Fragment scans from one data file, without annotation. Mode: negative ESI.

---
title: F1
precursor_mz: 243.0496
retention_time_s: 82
peakList:
  - [155.0318, 2]
  - [243.0497, 100]

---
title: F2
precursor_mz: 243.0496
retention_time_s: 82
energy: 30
peakList:
  - [87.0061, 100]
  - [93.0320, 4]
  - [96.8612, 2]
  - [111.0422, 10]
  - [137.0213, 3]

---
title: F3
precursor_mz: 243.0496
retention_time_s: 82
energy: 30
peakList:
  - [73.0311, 2]
  - [87.0062, 100]
  - [93.0320, 4]
  - [111.0422, 10]
  - [130.9804, 5]
  - [137.0214, 3]
  - [158.9755, 4]

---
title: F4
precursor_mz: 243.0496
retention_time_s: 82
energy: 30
peakList:
  - [87.0061, 100]
  - [93.0320, 3]
  - [111.0424, 10]
  - [130.9807, 4]
  - [137.0218, 3]
  - [158.9749, 3]

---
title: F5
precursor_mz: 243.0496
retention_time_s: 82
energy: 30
peakList:
  - [87.0060, 100]
  - [111.0425, 11]
  - [130.9801, 17]
  - [158.9752, 12]

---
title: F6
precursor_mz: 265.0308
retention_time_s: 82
peakList:
  - [155.0318, 2]
  - [243.0497, 100]
  - [244.0519, 9]
  - [245.0527, 1]
  - [265.0308, 5]

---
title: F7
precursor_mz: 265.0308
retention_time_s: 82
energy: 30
peakList:
  - [93.0317, 27]
  - [96.8601, 15]
  - [111.0059, 100]
  - [111.0421, 15]
  - [137.0214, 26]
  - [265.0303, 63]

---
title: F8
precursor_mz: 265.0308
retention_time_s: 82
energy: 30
peakList:
  - [96.8559, 27]
  - [96.8629, 46]
  - [111.0057, 100]
  - [265.0308, 74]

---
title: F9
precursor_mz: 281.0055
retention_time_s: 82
peakList:
  - [155.0318, 2]
  - [243.0497, 100]
  - [244.0519, 9]
  - [245.0527, 1]
  - [265.0308, 5]
  - [281.0055, 17]

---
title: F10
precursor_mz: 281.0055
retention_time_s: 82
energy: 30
peakList:
  - [87.0061, 33]
  - [93.0319, 39]
  - [111.0056, 100]
  - [111.0423, 21]
  - [137.0215, 48]
  - [281.0044, 78]

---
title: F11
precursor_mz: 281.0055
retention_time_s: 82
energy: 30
peakList:
  - [87.0063, 31]
  - [93.0321, 56]
  - [111.0059, 100]
  - [137.0218, 61]
  - [155.0318, 24]
  - [281.0051, 98]

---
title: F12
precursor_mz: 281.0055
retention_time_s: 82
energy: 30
peakList:
  - [93.0319, 39]
  - [96.8626, 32]
  - [111.0058, 76]
  - [137.0213, 31]
  - [281.0054, 100]

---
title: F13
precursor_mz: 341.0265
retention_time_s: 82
peakList:
  - [155.0318, 2]
  - [243.0497, 100]
  - [244.0519, 9]
  - [245.0527, 1]
  - [265.0308, 5]
  - [272.0753, 1]
  - [281.0055, 17]
  - [282.0078, 1]
  - [341.0265, 3]

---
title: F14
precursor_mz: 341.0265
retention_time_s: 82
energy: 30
peakList:
  - [87.0062, 100]
  - [96.8618, 28]

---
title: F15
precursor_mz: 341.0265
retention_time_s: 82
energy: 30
peakList:
  - [87.0061, 100]
  - [96.9668, 26]

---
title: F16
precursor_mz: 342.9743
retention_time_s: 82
peakList:
  - [155.0318, 2]
  - [243.0497, 100]
  - [244.0519, 9]
  - [245.0527, 1]
  - [265.0308, 5]
  - [281.0055, 17]
  - [282.0078, 1]
  - [311.0242, 1]
  - [341.0265, 3]
  - [342.9743, 4]

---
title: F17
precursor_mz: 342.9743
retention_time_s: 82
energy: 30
peakList:
  - [96.8594, 100]
  - [99.9232, 48]
  - [115.9178, 55]
  - [116.9259, 54]
  - [342.9746, 41]

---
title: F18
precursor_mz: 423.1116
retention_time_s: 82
peakList:
  - [155.0318, 2]
  - [243.0497, 100]
  - [244.0519, 9]
  - [265.0308, 5]
  - [272.0753, 1]
  - [311.0242, 1]
  - [341.0265, 3]
  - [342.9743, 4]
  - [417.0651, 1]
  - [423.1116, 3]

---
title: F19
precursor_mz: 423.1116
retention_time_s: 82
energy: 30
peakList:
  - [72.5659, 60]
  - [96.8606, 100]

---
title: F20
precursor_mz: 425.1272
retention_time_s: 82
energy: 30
peakList:
  - [87.0062, 100]
  - [96.8579, 49]

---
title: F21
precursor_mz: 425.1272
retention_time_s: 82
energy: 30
peakList:
  - [87.0058, 100]
  - [96.8587, 60]

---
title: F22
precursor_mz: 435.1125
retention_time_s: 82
peakList:
  - [155.0318, 2]
  - [243.0497, 100]
  - [244.0519, 9]
  - [272.0753, 1]
  - [341.0265, 3]
  - [342.9743, 4]
  - [417.0651, 1]
  - [423.1116, 3]
  - [425.1280, 6]
  - [435.1127, 6]

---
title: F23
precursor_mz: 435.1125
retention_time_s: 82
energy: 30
peakList:
  - [87.0061, 52]
  - [96.8578, 23]
  - [191.0535, 100]
  - [243.0489, 21]

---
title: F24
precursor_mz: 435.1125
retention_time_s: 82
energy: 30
peakList:
  - [72.7359, 21]
  - [87.0059, 47]
  - [96.8573, 24]
  - [191.0534, 100]

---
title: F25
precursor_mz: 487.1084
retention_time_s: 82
peakList:
  - [155.0318, 2]
  - [243.0497, 100]
  - [244.0519, 9]
  - [245.0527, 1]
  - [341.0265, 3]
  - [342.9743, 4]
  - [423.1116, 3]
  - [425.1280, 6]
  - [435.1127, 6]
  - [487.1086, 35]

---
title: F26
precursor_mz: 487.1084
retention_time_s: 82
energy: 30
peakList:
  - [87.0061, 100]
  - [96.8597, 11]
  - [111.0423, 13]
  - [243.0482, 27]

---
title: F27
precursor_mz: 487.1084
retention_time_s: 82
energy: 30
peakList:
  - [87.0063, 100]

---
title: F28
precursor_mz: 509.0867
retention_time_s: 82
peakList:
  - [243.0497, 100]
  - [244.0519, 9]
  - [265.0308, 5]
  - [341.0265, 3]
  - [342.9743, 4]
  - [423.1116, 3]
  - [425.1280, 6]
  - [435.1127, 6]
  - [487.1086, 35]
  - [488.1116, 5]

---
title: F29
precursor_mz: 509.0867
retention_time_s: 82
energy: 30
peakList:
  - [265.0306, 100]

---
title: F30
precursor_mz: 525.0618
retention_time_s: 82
peakList:
  - [243.0497, 100]
  - [244.0519, 9]
  - [265.0308, 5]
  - [281.0055, 17]
  - [342.9743, 4]
  - [425.1280, 6]
  - [435.1127, 6]
  - [487.1086, 35]
  - [488.1116, 5]
  - [525.0618, 8]

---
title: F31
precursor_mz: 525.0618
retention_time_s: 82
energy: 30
peakList:
  - [87.0061, 54]
  - [281.0049, 100]

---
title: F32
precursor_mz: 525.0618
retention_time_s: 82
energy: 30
peakList:
  - [72.4559, 78]
  - [96.8599, 100]
  - [281.0035, 85]

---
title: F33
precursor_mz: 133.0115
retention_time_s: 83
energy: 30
peakList:
  - [71.0115, 67]
  - [72.9909, 15]
  - [96.8630, 13]
  - [115.0008, 100]
  - [133.0116, 16]

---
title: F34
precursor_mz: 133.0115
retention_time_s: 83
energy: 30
peakList:
  - [71.0115, 64]
  - [72.9908, 10]
  - [89.0222, 6]
  - [115.0007, 100]
  - [133.0114, 13]

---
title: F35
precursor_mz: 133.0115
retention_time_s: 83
peakList:
  - [129.0161, 2]
  - [133.0116, 100]

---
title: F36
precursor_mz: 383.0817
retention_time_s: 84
peakList:
  - [383.0817, 100]

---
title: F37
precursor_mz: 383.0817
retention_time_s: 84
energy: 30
peakList:
  - [96.8598, 58]
  - [191.0537, 100]

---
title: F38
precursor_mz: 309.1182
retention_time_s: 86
peakList:
  - [158.9756, 100]
  - [159.9761, 9]
  - [160.9731, 10]
  - [275.0157, 39]
  - [276.0195, 4]
  - [309.1182, 27]

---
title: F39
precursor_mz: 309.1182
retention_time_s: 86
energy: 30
peakList:
  - [309.1157, 100]

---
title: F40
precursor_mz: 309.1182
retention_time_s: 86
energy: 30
peakList:
  - [309.1169, 100]

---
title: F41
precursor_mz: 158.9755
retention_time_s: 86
peakList:
  - [158.9756, 100]

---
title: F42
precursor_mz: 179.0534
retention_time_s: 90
peakList:
  - [131.0318, 12]
  - [135.0268, 37]
  - [137.0214, 3]
  - [173.0062, 37]
  - [173.0423, 54]
  - [174.0462, 4]
  - [179.0534, 100]

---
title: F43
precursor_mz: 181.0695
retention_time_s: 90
peakList:
  - [135.0268, 1]
  - [173.0062, 1]
  - [173.0423, 2]
  - [179.0538, 3]
  - [181.0695, 100]

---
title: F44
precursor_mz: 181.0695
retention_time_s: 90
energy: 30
peakList:
  - [59.0117, 61]
  - [71.0116, 82]
  - [73.0269, 29]
  - [85.0270, 14]
  - [89.0218, 56]
  - [101.0217, 83]
  - [113.0215, 13]
  - [119.0325, 6]
  - [163.0581, 10]
  - [181.0690, 100]

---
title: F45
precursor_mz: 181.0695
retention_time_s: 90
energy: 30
peakList:
  - [59.0118, 53]
  - [71.0115, 69]
  - [73.0270, 23]
  - [85.0269, 12]
  - [89.0217, 48]
  - [101.0217, 72]
  - [113.0215, 11]
  - [119.0318, 6]
  - [163.0585, 8]
  - [181.0688, 100]

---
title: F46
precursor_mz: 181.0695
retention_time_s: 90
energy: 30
peakList:
  - [59.0117, 62]
  - [71.0116, 83]
  - [73.0269, 28]
  - [83.0113, 8]
  - [85.0268, 15]
  - [89.0217, 50]
  - [101.0218, 83]
  - [113.0213, 12]
  - [163.0582, 10]
  - [181.0688, 100]

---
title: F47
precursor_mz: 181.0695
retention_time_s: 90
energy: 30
peakList:
  - [59.0117, 61]
  - [71.0115, 73]
  - [73.0269, 23]
  - [85.0268, 12]
  - [89.0218, 50]
  - [101.0217, 76]
  - [113.0214, 10]
  - [119.0322, 8]
  - [163.0584, 8]
  - [181.0688, 100]

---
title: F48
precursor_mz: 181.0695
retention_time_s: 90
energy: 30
peakList:
  - [59.0117, 58]
  - [71.0115, 72]
  - [73.0270, 25]
  - [85.0268, 13]
  - [89.0218, 53]
  - [101.0217, 74]
  - [113.0215, 12]
  - [119.0323, 7]
  - [163.0583, 9]
  - [181.0688, 100]

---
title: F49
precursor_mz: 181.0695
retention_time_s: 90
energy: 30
peakList:
  - [59.0117, 54]
  - [71.0116, 67]
  - [73.0270, 22]
  - [85.0268, 11]
  - [89.0218, 49]
  - [101.0217, 74]
  - [113.0214, 11]
  - [119.0324, 7]
  - [163.0586, 9]
  - [181.0689, 100]

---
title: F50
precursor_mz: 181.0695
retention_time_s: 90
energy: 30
peakList:
  - [59.0116, 74]
  - [71.0115, 95]
  - [73.0269, 31]
  - [85.0269, 14]
  - [89.0218, 59]
  - [101.0217, 90]
  - [113.0214, 14]
  - [119.0318, 7]
  - [163.0577, 9]
  - [181.0687, 100]

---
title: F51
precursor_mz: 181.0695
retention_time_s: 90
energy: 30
peakList:
  - [59.0117, 64]
  - [71.0115, 81]
  - [73.0270, 27]
  - [85.0268, 18]
  - [89.0218, 56]
  - [101.0217, 86]
  - [113.0215, 11]
  - [119.0322, 9]
  - [163.0581, 10]
  - [181.0686, 100]

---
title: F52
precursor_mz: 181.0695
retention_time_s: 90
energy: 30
peakList:
  - [59.0117, 59]
  - [71.0116, 84]
  - [73.0270, 28]
  - [85.0269, 13]
  - [89.0218, 53]
  - [96.9667, 10]
  - [101.0217, 87]
  - [113.0214, 13]
  - [163.0583, 11]
  - [181.0688, 100]

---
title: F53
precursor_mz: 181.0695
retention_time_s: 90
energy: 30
peakList:
  - [59.0117, 57]
  - [71.0115, 72]
  - [73.0270, 24]
  - [85.0268, 10]
  - [89.0218, 49]
  - [101.0218, 77]
  - [113.0217, 10]
  - [119.0318, 8]
  - [163.0580, 10]
  - [181.0688, 100]

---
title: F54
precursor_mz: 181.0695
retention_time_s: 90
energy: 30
peakList:
  - [59.0117, 67]
  - [71.0115, 82]
  - [73.0270, 27]
  - [85.0268, 13]
  - [89.0216, 57]
  - [101.0217, 80]
  - [113.0214, 11]
  - [119.0320, 8]
  - [163.0582, 9]
  - [181.0688, 100]

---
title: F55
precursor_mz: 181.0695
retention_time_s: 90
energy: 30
peakList:
  - [59.0117, 48]
  - [71.0116, 65]
  - [73.0270, 21]
  - [85.0269, 11]
  - [89.0217, 47]
  - [101.0217, 73]
  - [113.0215, 10]
  - [136.9805, 8]
  - [163.0582, 8]
  - [181.0687, 100]

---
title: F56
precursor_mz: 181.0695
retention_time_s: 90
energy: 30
peakList:
  - [59.0117, 56]
  - [71.0116, 78]
  - [73.0270, 26]
  - [85.0268, 13]
  - [89.0217, 48]
  - [101.0216, 78]
  - [113.0215, 11]
  - [136.9812, 10]
  - [163.0581, 9]
  - [181.0688, 100]

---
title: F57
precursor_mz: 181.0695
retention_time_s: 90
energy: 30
peakList:
  - [59.0117, 66]
  - [71.0115, 85]
  - [73.0269, 25]
  - [85.0269, 16]
  - [89.0218, 56]
  - [101.0218, 80]
  - [113.0215, 13]
  - [136.9806, 13]
  - [163.0585, 9]
  - [181.0689, 100]

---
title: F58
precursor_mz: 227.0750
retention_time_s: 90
peakList:
  - [173.0062, 1]
  - [173.0423, 2]
  - [179.0538, 3]
  - [181.0695, 100]
  - [182.0718, 5]
  - [191.0540, 64]
  - [192.0565, 4]
  - [225.0593, 1]
  - [227.0750, 5]

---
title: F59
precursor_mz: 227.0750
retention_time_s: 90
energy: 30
peakList:
  - [72.4992, 22]
  - [96.8604, 32]
  - [181.0687, 100]

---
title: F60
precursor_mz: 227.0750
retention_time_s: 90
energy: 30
peakList:
  - [158.9754, 18]
  - [181.0687, 100]

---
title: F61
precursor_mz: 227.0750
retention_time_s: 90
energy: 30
peakList:
  - [158.9753, 17]
  - [181.0687, 100]

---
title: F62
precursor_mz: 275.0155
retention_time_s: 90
peakList:
  - [173.0423, 2]
  - [179.0538, 3]
  - [181.0697, 100]
  - [182.0718, 5]
  - [191.0540, 64]
  - [192.0565, 4]
  - [225.0593, 1]
  - [227.0750, 5]
  - [275.0157, 2]

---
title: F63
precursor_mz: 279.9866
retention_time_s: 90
peakList:
  - [133.0114, 4]
  - [158.9754, 3]
  - [179.0538, 3]
  - [181.0697, 100]
  - [182.0718, 5]
  - [191.0540, 63]
  - [192.0565, 4]
  - [207.9288, 3]
  - [227.0752, 5]
  - [235.9237, 3]

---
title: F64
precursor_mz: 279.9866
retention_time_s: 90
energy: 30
peakList:
  - [103.9175, 100]
  - [104.9253, 35]
  - [173.9592, 45]
  - [203.9699, 34]
  - [235.9953, 37]
  - [279.9863, 89]

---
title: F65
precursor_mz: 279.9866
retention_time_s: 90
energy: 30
peakList:
  - [103.9173, 92]
  - [279.9864, 100]

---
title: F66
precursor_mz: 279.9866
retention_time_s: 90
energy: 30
peakList:
  - [103.9173, 100]
  - [104.9253, 54]
  - [279.9864, 66]

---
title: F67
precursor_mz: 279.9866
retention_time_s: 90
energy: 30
peakList:
  - [96.8588, 100]
  - [173.9591, 65]
  - [279.9854, 67]

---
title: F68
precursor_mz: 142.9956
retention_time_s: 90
peakList:
  - [142.9956, 100]

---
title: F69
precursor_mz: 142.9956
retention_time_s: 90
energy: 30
peakList:
  - [71.0114, 44]
  - [96.8601, 39]
  - [124.9850, 44]
  - [142.9963, 100]

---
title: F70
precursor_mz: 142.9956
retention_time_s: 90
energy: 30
peakList:
  - [96.8611, 58]
  - [142.9961, 100]

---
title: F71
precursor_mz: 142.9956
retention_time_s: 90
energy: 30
peakList:
  - [71.0116, 71]
  - [142.9956, 100]

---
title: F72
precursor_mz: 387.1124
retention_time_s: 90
peakList:
  - [142.9956, 2]
  - [173.0423, 2]
  - [179.0538, 3]
  - [181.0697, 100]
  - [182.0718, 5]
  - [191.0540, 64]
  - [192.0565, 4]
  - [227.0750, 5]
  - [373.1347, 2]
  - [387.1124, 3]

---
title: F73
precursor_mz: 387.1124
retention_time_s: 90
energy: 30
peakList:
  - [96.8606, 100]
  - [341.1072, 88]

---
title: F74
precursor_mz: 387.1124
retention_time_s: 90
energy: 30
peakList:
  - [72.6173, 47]
  - [96.8610, 100]
  - [341.1047, 61]

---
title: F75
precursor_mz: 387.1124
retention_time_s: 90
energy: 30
peakList:
  - [341.1084, 100]

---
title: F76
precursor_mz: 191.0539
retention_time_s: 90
peakList:
  - [135.0268, 1]
  - [173.0062, 1]
  - [173.0423, 2]
  - [179.0538, 3]
  - [181.0697, 100]
  - [182.0718, 5]
  - [191.0540, 64]

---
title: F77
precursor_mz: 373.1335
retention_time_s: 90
peakList:
  - [135.0268, 1]
  - [179.0538, 3]
  - [181.0697, 100]
  - [182.0718, 5]
  - [191.0540, 64]
  - [192.0565, 4]
  - [225.0593, 1]
  - [227.0750, 5]
  - [275.0157, 2]
  - [373.1347, 2]

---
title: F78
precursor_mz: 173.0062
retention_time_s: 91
peakList:
  - [142.9956, 100]
  - [173.0062, 77]

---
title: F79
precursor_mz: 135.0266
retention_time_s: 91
peakList:
  - [131.0318, 31]
  - [135.0268, 100]

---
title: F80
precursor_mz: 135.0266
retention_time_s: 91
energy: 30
peakList:
  - [75.0062, 100]
  - [96.8589, 52]
  - [135.0276, 21]

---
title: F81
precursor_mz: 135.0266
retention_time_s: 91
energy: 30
peakList:
  - [72.8896, 24]
  - [75.0064, 100]

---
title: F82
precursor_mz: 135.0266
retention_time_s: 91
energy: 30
peakList:
  - [75.0061, 100]
  - [96.8604, 49]
  - [135.0271, 31]

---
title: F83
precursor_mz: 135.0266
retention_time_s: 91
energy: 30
peakList:
  - [75.0059, 100]

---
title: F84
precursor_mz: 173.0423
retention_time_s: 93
peakList:
  - [142.9956, 88]
  - [173.0423, 100]

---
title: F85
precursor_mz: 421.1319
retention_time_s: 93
peakList:
  - [383.0816, 35]
  - [384.0847, 5]
  - [421.1319, 100]

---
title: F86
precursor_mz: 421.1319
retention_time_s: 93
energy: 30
peakList:
  - [72.6174, 89]
  - [96.8623, 100]
  - [191.0545, 65]

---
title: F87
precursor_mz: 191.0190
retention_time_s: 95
peakList:
  - [191.0193, 100]

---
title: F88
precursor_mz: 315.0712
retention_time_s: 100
peakList:
  - [315.0712, 100]

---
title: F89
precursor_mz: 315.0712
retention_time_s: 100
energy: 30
peakList:
  - [108.0193, 37]
  - [152.0081, 51]
  - [315.0710, 100]

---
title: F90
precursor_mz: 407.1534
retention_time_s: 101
peakList:
  - [275.0753, 33]
  - [276.0789, 4]
  - [407.1534, 100]

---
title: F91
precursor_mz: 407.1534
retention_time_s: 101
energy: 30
peakList:
  - [329.1228, 100]

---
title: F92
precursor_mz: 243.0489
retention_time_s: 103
peakList:
  - [243.0491, 100]

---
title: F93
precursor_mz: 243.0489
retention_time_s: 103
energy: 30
peakList:
  - [87.0061, 100]
  - [111.0424, 7]

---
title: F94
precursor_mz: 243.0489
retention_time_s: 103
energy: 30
peakList:
  - [87.0061, 100]
  - [111.0424, 8]

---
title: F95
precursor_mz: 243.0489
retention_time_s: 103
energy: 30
peakList:
  - [72.2570, 16]
  - [87.0061, 100]
  - [96.8604, 28]

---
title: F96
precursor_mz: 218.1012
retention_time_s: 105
peakList:
  - [218.1012, 100]

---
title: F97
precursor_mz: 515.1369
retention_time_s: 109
peakList:
  - [515.1373, 100]

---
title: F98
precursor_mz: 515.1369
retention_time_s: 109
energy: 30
peakList:
  - [72.6823, 47]
  - [96.8585, 100]

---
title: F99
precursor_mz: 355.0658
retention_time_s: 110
peakList:
  - [353.0864, 4]
  - [355.0658, 100]

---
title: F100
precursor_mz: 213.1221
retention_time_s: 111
peakList:
  - [189.0740, 67]
  - [190.0773, 6]
  - [191.0771, 2]
  - [213.1221, 100]

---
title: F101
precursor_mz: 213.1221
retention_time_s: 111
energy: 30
peakList:
  - [84.0429, 17]
  - [101.0694, 19]
  - [127.0481, 77]
  - [128.0323, 64]
  - [195.1102, 12]
  - [213.1220, 100]

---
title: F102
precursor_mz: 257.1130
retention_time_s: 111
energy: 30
peakList:
  - [84.0429, 12]
  - [96.8607, 12]
  - [127.0484, 68]
  - [128.0320, 59]
  - [176.0381, 12]
  - [195.1111, 17]
  - [213.1220, 100]

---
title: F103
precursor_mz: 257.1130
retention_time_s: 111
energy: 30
peakList:
  - [127.0481, 85]
  - [128.0326, 59]
  - [213.1219, 100]

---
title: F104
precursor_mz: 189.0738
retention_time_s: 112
peakList:
  - [187.0580, 53]
  - [189.0740, 100]

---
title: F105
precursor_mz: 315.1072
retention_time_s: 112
peakList:
  - [315.1070, 100]

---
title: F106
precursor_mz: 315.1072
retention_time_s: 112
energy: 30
peakList:
  - [109.0265, 10]
  - [123.0423, 23]
  - [153.0169, 22]
  - [153.0529, 100]

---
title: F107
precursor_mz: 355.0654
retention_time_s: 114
peakList:
  - [351.0708, 31]
  - [352.0737, 5]
  - [355.0656, 100]

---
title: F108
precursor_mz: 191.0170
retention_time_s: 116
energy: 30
peakList:
  - [85.0269, 88]
  - [87.0061, 40]
  - [93.0316, 15]
  - [102.9460, 77]
  - [111.0060, 100]
  - [127.0370, 17]
  - [129.0165, 9]
  - [146.9355, 19]
  - [162.8908, 12]
  - [191.0188, 11]

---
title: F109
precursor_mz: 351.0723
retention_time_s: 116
peakList:
  - [191.0170, 6]
  - [351.0728, 100]

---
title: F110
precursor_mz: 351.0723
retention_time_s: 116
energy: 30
peakList:
  - [96.8611, 69]
  - [133.0264, 100]

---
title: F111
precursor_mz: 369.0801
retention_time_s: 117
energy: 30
peakList:
  - [96.8594, 52]
  - [133.0266, 100]
  - [195.0266, 83]

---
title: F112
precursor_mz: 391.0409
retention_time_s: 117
peakList:
  - [191.0170, 1]
  - [351.0728, 19]
  - [352.0769, 2]
  - [353.0874, 100]
  - [354.0888, 17]
  - [355.0907, 2]
  - [375.0677, 3]
  - [391.0409, 1]

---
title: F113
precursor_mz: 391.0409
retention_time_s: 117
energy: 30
peakList:
  - [72.6317, 76]
  - [96.8604, 100]

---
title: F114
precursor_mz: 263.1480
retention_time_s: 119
peakList:
  - [263.1482, 100]

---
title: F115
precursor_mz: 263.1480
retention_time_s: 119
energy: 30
peakList:
  - [263.1475, 100]

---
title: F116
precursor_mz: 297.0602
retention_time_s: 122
peakList:
  - [251.0537, 3]
  - [295.0448, 22]
  - [297.0602, 100]

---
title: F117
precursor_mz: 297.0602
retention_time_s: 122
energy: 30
peakList:
  - [75.0064, 12]
  - [135.0272, 100]

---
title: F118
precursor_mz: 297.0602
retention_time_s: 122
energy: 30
peakList:
  - [96.8575, 21]
  - [135.0272, 100]
